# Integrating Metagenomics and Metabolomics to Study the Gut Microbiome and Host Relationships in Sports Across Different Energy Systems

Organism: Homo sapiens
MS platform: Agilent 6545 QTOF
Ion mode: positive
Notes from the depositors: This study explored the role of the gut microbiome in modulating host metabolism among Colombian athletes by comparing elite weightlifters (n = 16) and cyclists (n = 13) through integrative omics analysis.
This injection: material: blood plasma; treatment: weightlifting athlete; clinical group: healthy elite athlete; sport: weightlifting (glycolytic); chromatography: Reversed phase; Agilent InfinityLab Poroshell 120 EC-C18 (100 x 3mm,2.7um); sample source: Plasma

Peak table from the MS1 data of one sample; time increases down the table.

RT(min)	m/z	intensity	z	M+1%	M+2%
0.19	96.937	2.0e3	-	-	-
0.42	121.072	1.2e3	-	-	-
0.51	101.940	1.3e3	-	-	-
0.52	174.900	2.0e3	-	-	-
0.54	98.978	6.6e3	-	-	-
0.54	978.683	2.3e3	-	-	-
0.54	943.991	1.6e3	-	-	-
0.55	959.965	6.9e3	-	-	-
0.55	110.071	5.8e3	-	-	-
0.59	82.945	3.7e3	-	-	-
0.59	96.940	1.8e3	-	-	-
0.62	390.991	8.5e3	-	-	-
0.62	369.009	6.5e3	-	-	-
0.62	279.056	5.8e3	-	-	-
0.62	389.973	3.3e3	-	-	-
0.62	175.118	2.6e3	-	-	-
0.64	959.197	6.2e3	-	-	-
0.64	145.050	5.4e3	-	-	-
0.64	170.117	3.6e3	-	-	-
0.64	101.059	3.5e3	-	-	-
0.64	188.129	2.5e3	-	-	-
0.64	158.118	2.4e3	-	-	-
0.64	996.135	2.2e3	-	-	-
0.64	194.117	2.2e3	-	-	-
0.64	256.066	1.3e3	-	-	-
0.65	116.071	8.4e3	-	-	-
0.65	142.086	7.5e3	-	-	-
0.65	682.063	5.0e3	-	-	-
0.65	485.359	4.9e3	-	-	-
0.65	86.078	3.8e3	-	-	-
0.65	98.096	3.3e3	-	-	-
0.65	324.001	3.3e3	-	-	-
0.65	367.991	3.0e3	-	-	-
0.65	937.207	3.0e3	-	-	-
0.65	86.086	2.4e3	-	-	-
0.65	107.049	2.2e3	-	-	-
0.65	225.085	1.3e3	-	-	-
0.65	339.037	1.2e3	-	-	-
0.67	915.226	8.2e3	1	40	16
0.67	104.071	7.9e3	-	-	-
0.67	136.075	7.2e3	-	-	-
0.67	188.079	7.0e3	-	-	-
0.67	294.134	6.5e3	-	-	-
0.67	123.044	5.7e3	-	-	-
0.67	88.040	5.6e3	-	-	-
0.67	134.045	5.4e3	-	-	-
0.67	990.127	5.1e3	1	59	22
0.67	133.091	3.9e3	1	18	-
0.67	287.055	3.8e3	-	-	-
0.67	119.049	3.6e3	-	-	-
0.67	130.050	3.2e3	-	-	-
0.67	607.159	3.2e3	1	37	-
0.67	923.217	2.7e3	-	-	-
0.67	258.110	2.4e3	-	-	-
0.67	203.103	2.3e3	-	-	-
0.67	295.132	1.6e3	-	-	-
0.67	950.176	1.4e3	-	-	-
0.67	60.045	1.4e3	-	-	-
0.67	899.251	1.4e3	-	-	-
0.67	248.126	1.2e3	-	-	-
0.69	901.237	6.9e3	1	34	13
0.69	133.082	4.1e3	-	-	-
0.69	142.050	3.8e3	-	-	-
0.69	609.148	3.2e3	-	-	-
0.69	928.194	3.0e3	1	48	-
0.69	355.011	3.0e3	-	-	-
0.69	647.101	2.9e3	-	-	-
0.69	136.931	2.6e3	-	-	-
0.69	111.092	2.4e3	-	-	-
0.69	359.007	1.8e3	-	-	-
0.69	56.965	1.8e3	-	-	-
0.69	115.079	1.7e3	-	-	-
0.69	636.105	1.7e3	-	-	-
0.69	1005.080	1.6e3	1	81	-
0.69	383.966	1.6e3	-	-	-
0.69	162.089	1.5e3	-	-	-
0.69	939.191	1.5e3	-	-	-
0.69	225.054	1.4e3	-	-	-
0.70	187.071	8.7e3	-	-	-
0.70	983.103	4.5e3	1	67	-
0.70	129.066	3.1e3	-	-	-
0.70	349.018	2.8e3	-	-	-
0.70	143.082	2.5e3	-	-	-
0.70	97.076	2.1e3	-	-	-
0.70	264.988	2.0e3	-	-	-
0.70	357.009	1.9e3	-	-	-
0.70	231.056	1.6e3	-	-	-
0.70	130.073	1.5e3	-	-	-
0.70	760.034	1.4e3	-	-	-
0.70	132.030	1.2e3	-	-	-
0.72	235.093	8.1e3	-	-	-
0.72	189.087	4.3e3	-	-	-
0.72	116.060	2.2e3	-	-	-
0.72	111.056	1.7e3	-	-	-
0.72	872.185	1.6e3	1	50	-
0.72	788.989	1.2e3	-	-	-
0.72	130.966	1.2e3	-	-	-
0.72	258.029	1.2e3	-	-	-
0.72	142.073	1.2e3	-	-	-
0.74	102.066	2.9e3	-	-	-
0.74	146.045	2.6e3	-	-	-
0.74	662.060	1.5e3	-	-	-
0.74	163.069	1.4e3	-	-	-
0.74	271.049	1.2e3	-	-	-
0.75	639.104	8.0e3	1	35	18
0.75	247.122	7.0e3	-	-	-
0.75	98.984	6.1e3	-	-	-
0.75	112.099	4.8e3	-	-	-
0.75	99.092	1.7e3	-	-	-
0.75	84.961	1.3e3	-	-	-
0.77	161.088	5.0e3	-	-	-
0.77	691.014	3.0e3	-	-	-
0.77	142.991	1.5e3	-	-	-
0.77	101.059	1.4e3	-	-	-
0.79	145.050	7.0e3	-	-	-
0.79	133.008	6.7e3	-	-	-
0.79	85.028	5.9e3	-	-	-
0.79	243.006	4.7e3	1	15	-
0.79	133.031	4.1e3	-	-	-
0.79	344.015	2.3e3	-	-	-
0.79	141.065	2.2e3	-	-	-
0.79	300.024	1.6e3	-	-	-
0.79	130.086	1.5e3	-	-	-
0.79	262.128	1.5e3	-	-	-
0.79	369.000	1.4e3	-	-	-
0.79	284.080	1.4e3	-	-	-
0.79	199.016	1.3e3	-	-	-
0.80	114.997	8.4e3	-	-	-
0.80	224.128	5.7e3	-	-	-
0.80	241.155	3.9e3	1	27	-
0.80	150.078	2.6e3	-	-	-
0.80	139.002	1.4e3	-	-	-
0.80	128.986	1.4e3	-	-	-
0.80	108.914	1.3e3	-	-	-
0.82	107.049	7.1e3	-	-	-
0.82	109.065	6.1e3	-	-	-
0.82	103.054	6.0e3	-	-	-
0.82	527.083	4.6e3	-	-	-
0.82	137.059	4.2e3	-	-	-
0.82	108.081	3.9e3	-	-	-
0.82	117.057	3.6e3	-	-	-
0.82	174.076	2.2e3	-	-	-
0.82	157.006	2.1e3	-	-	-
0.82	113.107	1.4e3	-	-	-
0.82	236.096	1.3e3	-	-	-
0.82	647.022	1.2e3	-	-	-
0.84	118.065	8.7e3	-	-	-
0.84	121.064	8.1e3	-	-	-
0.84	182.081	7.6e3	-	-	-
0.84	819.173	2.7e3	-	-	-
0.84	170.914	2.1e3	-	-	-
0.84	174.008	2.1e3	-	-	-
0.84	261.058	1.9e3	-	-	-
0.84	171.021	1.8e3	-	-	-
0.84	289.061	1.4e3	-	-	-
0.84	307.113	1.3e3	-	-	-
0.85	90.903	1.3e3	-	-	-
0.89	86.097	2.0e3	-	-	-
0.89	229.999	1.8e3	-	-	-
0.90	154.050	6.7e3	-	-	-
0.90	108.044	5.4e3	-	-	-
0.90	693.023	2.0e3	-	-	-
0.90	158.962	1.2e3	-	-	-
0.92	276.145	4.8e3	-	-	-
0.92	110.060	2.3e3	-	-	-
0.92	448.152	1.3e3	-	-	-
0.93	477.105	5.5e3	1	31	-
0.93	257.114	1.8e3	-	-	-
0.93	346.044	1.7e3	-	-	-
0.93	769.195	1.5e3	1	27	-
0.93	70.066	1.5e3	-	-	-
0.95	122.024	1.8e3	-	-	-
0.95	139.051	1.3e3	-	-	-
0.95	345.019	1.3e3	-	-	-
0.95	302.053	1.2e3	-	-	-
0.98	692.019	3.0e3	-	-	-
0.98	85.028	2.5e3	-	-	-
0.98	144.102	2.3e3	-	-	-
1.00	159.065	2.6e3	-	-	-
1.02	663.063	1.4e3	-	-	-
1.03	262.165	4.4e3	1	18	-
1.05	166.072	3.1e3	-	-	-
1.07	147.023	1.3e3	-	-	-
1.13	110.035	1.6e3	-	-	-
1.13	99.958	1.5e3	-	-	-
1.17	151.061	4.3e3	1	11	-
1.17	294.154	2.2e3	-	-	-
1.18	102.013	1.2e3	-	-	-
1.22	247.107	1.9e3	-	-	-
1.23	132.088	7.1e3	-	-	-
1.25	222.112	1.5e3	-	-	-
1.25	247.110	1.5e3	-	-	-
1.28	97.953	1.4e3	-	-	-
1.28	56.943	1.2e3	-	-	-
1.33	146.060	3.8e3	-	-	-
1.33	120.044	3.0e3	-	-	-
1.35	136.076	4.4e3	1	13	-
1.35	112.050	4.0e3	-	-	-
1.35	174.056	2.0e3	-	-	-
1.35	240.102	1.6e3	-	-	-
